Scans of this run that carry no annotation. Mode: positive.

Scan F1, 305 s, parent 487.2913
|peak_mz|INTENSITY|
|-----|-----|
|165.164|7|
|166.089|7|
|186.052|6|
|203.080|5|
|230.980|5|
|247.081|5|
|259.077|11|
|263.107|7|
|311.254|6|
|312.257|14|
|313.180|6|
|341.870|6|
|348.932|6|
|353.857|6|
|374.833|5|
|376.229|5|
|384.900|5|
|393.175|5|
|405.148|6|
|427.173|7|
|443.019|7|
|445.364|6|
|445.524|8|
|478.167|7|
|484.666|5|
|487.288|100|

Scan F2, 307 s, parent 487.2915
|peak_mz|INTENSITY|
|-----|-----|
|208.014|9|
|279.157|6|
|296.104|7|
|302.896|7|
|333.164|6|
|426.010|6|
|440.171|7|
|448.173|6|
|455.935|8|
|463.133|6|
|473.220|7|
|487.285|100|

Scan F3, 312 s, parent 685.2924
|peak_mz|INTENSITY|
|-----|-----|
|275.078|30|
|333.175|35|
|341.679|42|
|353.677|44|
|390.004|41|
|399.224|41|
|420.188|30|
|421.152|32|
|448.145|34|
|459.350|46|
|460.037|36|
|489.286|30|
|496.218|37|
|521.765|39|
|527.315|100|
|528.332|59|
|533.185|44|
|553.255|34|
|556.064|42|
|587.274|40|
|592.825|33|
|594.294|34|
|598.259|28|
|614.986|42|
|622.019|32|
|627.258|29|
|639.248|35|
|641.262|40|
|658.212|39|
|683.282|25|
|685.290|50|

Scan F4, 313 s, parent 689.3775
|peak_mz|INTENSITY|
|-----|-----|
|183.059|4|
|198.057|3|
|200.034|4|
|226.947|3|
|254.132|4|
|277.083|3|
|347.089|3|
|353.142|3|
|353.700|4|
|434.913|4|
|446.251|3|
|478.490|4|
|485.222|5|
|488.274|3|
|513.286|3|
|527.317|24|
|528.256|3|
|528.313|12|
|554.212|4|
|559.223|3|
|567.054|5|
|574.758|4|
|578.476|3|
|585.145|7|
|615.169|3|
|623.271|3|
|640.794|3|
|643.210|3|
|648.267|4|
|653.894|5|
|670.937|3|
|685.288|4|
|686.868|4|
|687.244|4|
|687.317|4|
|689.371|100|

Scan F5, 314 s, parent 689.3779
|peak_mz|INTENSITY|
|-----|-----|
|180.053|1|
|198.066|3|
|203.049|1|
|215.084|1|
|219.048|1|
|277.084|2|
|343.289|1|
|426.457|1|
|457.854|1|
|467.146|1|
|493.747|1|
|502.668|1|
|515.339|1|
|524.311|2|
|525.309|1|
|527.314|7|
|528.322|5|
|532.790|1|
|552.222|2|
|558.066|1|
|564.625|1|
|568.263|1|
|590.211|1|
|595.561|1|
|601.306|1|
|605.320|1|
|606.731|2|
|636.885|2|
|637.066|1|
|645.008|1|
|650.793|1|
|656.768|1|
|685.741|1|
|686.863|3|
|687.261|3|
|689.370|100|

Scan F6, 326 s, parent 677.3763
|peak_mz|INTENSITY|
|-----|-----|
|212.899|7|
|291.192|6|
|301.169|6|
|337.129|6|
|380.185|6|
|476.193|7|
|511.299|8|
|515.319|11|
|527.218|6|
|529.363|6|
|536.144|7|
|541.976|6|
|547.988|8|
|549.583|7|
|560.786|7|
|563.731|7|
|565.249|6|
|575.275|8|
|584.235|6|
|600.882|6|
|610.930|7|
|631.817|8|
|635.263|7|
|642.967|6|
|645.306|6|
|654.958|7|
|661.417|8|
|661.720|6|
|668.284|8|
|668.377|7|
|673.847|6|
|674.250|7|
|674.307|12|
|675.209|9|
|675.356|21|
|677.373|100|

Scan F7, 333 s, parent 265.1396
|peak_mz|INTENSITY|
|-----|-----|
|97.101|3|
|98.031|3|
|109.102|3|
|113.096|3|
|114.962|2|
|118.028|4|
|131.000|13|
|137.132|3|
|147.028|5|
|149.015|3|
|151.145|3|
|156.036|8|
|157.030|3|
|165.043|4|
|173.008|3|
|182.992|3|
|187.025|3|
|193.114|3|
|206.118|3|
|211.071|3|
|217.058|3|
|219.021|3|
|219.118|3|
|223.932|3|
|227.025|4|
|228.088|3|
|232.113|3|
|237.112|4|
|237.216|4|
|241.101|3|
|243.132|3|
|244.111|3|
|256.131|9|
|257.152|3|
|263.121|5|
|265.136|100|

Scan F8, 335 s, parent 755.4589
|peak_mz|INTENSITY|
|-----|-----|
|139.069|7|
|260.106|7|
|265.137|20|
|267.132|11|
|269.201|6|
|275.042|8|
|311.260|12|
|331.278|5|
|347.169|6|
|348.739|6|
|383.183|8|
|429.269|20|
|429.770|10|
|431.284|5|
|490.260|5|
|496.147|5|
|510.294|100|
|510.795|81|
|511.300|44|
|511.793|6|
|512.293|13|
|512.799|6|
|513.306|10|
|515.109|6|
|535.273|5|
|619.312|6|
|649.215|8|
|650.646|7|
|669.685|7|
|680.742|7|
|695.754|5|
|706.806|5|
|713.107|7|
|753.313|6|
|753.503|7|
|755.450|7|

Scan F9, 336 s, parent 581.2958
|peak_mz|INTENSITY|
|-----|-----|
|160.088|5|
|171.019|6|
|240.978|6|
|244.117|6|
|315.194|5|
|353.267|8|
|404.852|6|
|443.279|5|
|513.302|100|
|514.307|19|
|514.739|5|
|515.301|6|
|516.309|4|
|526.163|6|
|533.268|5|
|535.275|13|
|537.251|7|
|556.248|6|
|566.310|6|
|577.252|5|
|578.392|7|
|579.280|13|
|579.401|4|
|579.746|7|
|581.295|6|

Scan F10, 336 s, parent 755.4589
|peak_mz|INTENSITY|
|-----|-----|
|146.063|5|
|265.138|14|
|265.257|4|
|327.089|4|
|329.280|4|
|348.174|4|
|348.233|4|
|427.909|4|
|429.271|7|
|429.769|4|
|430.268|4|
|500.719|4|
|508.508|4|
|509.780|4|
|509.990|4|
|510.293|100|
|510.440|4|
|510.656|5|
|510.795|74|
|510.950|5|
|511.243|4|
|511.297|25|
|511.802|10|
|512.301|4|
|512.787|4|
|513.296|8|
|547.369|4|
|620.387|4|
|637.699|4|
|650.209|4|
|681.064|4|
|696.142|4|
|704.955|6|
|706.764|4|
|742.335|4|
|755.452|16|

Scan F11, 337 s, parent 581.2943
|peak_mz|INTENSITY|
|-----|-----|
|146.990|8|
|156.955|8|
|244.127|9|
|259.086|7|
|261.057|7|
|281.119|7|
|284.201|8|
|286.224|7|
|290.931|8|
|293.182|9|
|303.180|7|
|314.142|7|
|327.298|8|
|341.050|12|
|353.264|9|
|354.275|8|
|358.153|7|
|360.212|7|
|449.283|8|
|470.836|7|
|493.681|7|
|500.813|7|
|503.360|7|
|510.242|7|
|513.141|8|
|513.302|100|
|514.304|32|
|523.286|7|
|526.268|9|
|529.766|9|
|543.808|11|
|570.205|8|
|578.391|12|
|579.280|30|
|579.335|11|
|579.380|7|

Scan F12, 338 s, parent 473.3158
|peak_mz|INTENSITY|
|-----|-----|
|97.030|13|
|201.085|9|
|209.071|10|
|224.906|9|
|237.224|14|
|238.227|10|
|269.953|9|
|273.216|10|
|311.254|23|
|316.156|8|
|318.120|11|
|338.171|11|
|349.173|11|
|359.182|10|
|365.257|9|
|366.278|8|
|373.166|10|
|375.859|8|
|389.191|9|
|394.672|9|
|394.869|13|
|394.917|8|
|397.190|9|
|407.185|9|
|415.144|11|
|416.085|9|
|419.845|9|
|422.676|8|
|423.011|11|
|423.249|11|
|423.970|11|
|438.289|14|
|449.181|14|
|454.355|9|
|471.317|14|
|473.309|100|

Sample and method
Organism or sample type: Cyanobacteria
Acquired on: maXis
Preparation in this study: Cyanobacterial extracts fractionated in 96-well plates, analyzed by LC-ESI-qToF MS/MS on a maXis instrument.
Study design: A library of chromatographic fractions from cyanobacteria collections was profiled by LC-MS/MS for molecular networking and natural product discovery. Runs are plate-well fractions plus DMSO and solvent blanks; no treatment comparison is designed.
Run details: method: LC-ESI-qToF MS/MS, maXis
Dataset: Cyanobacteria
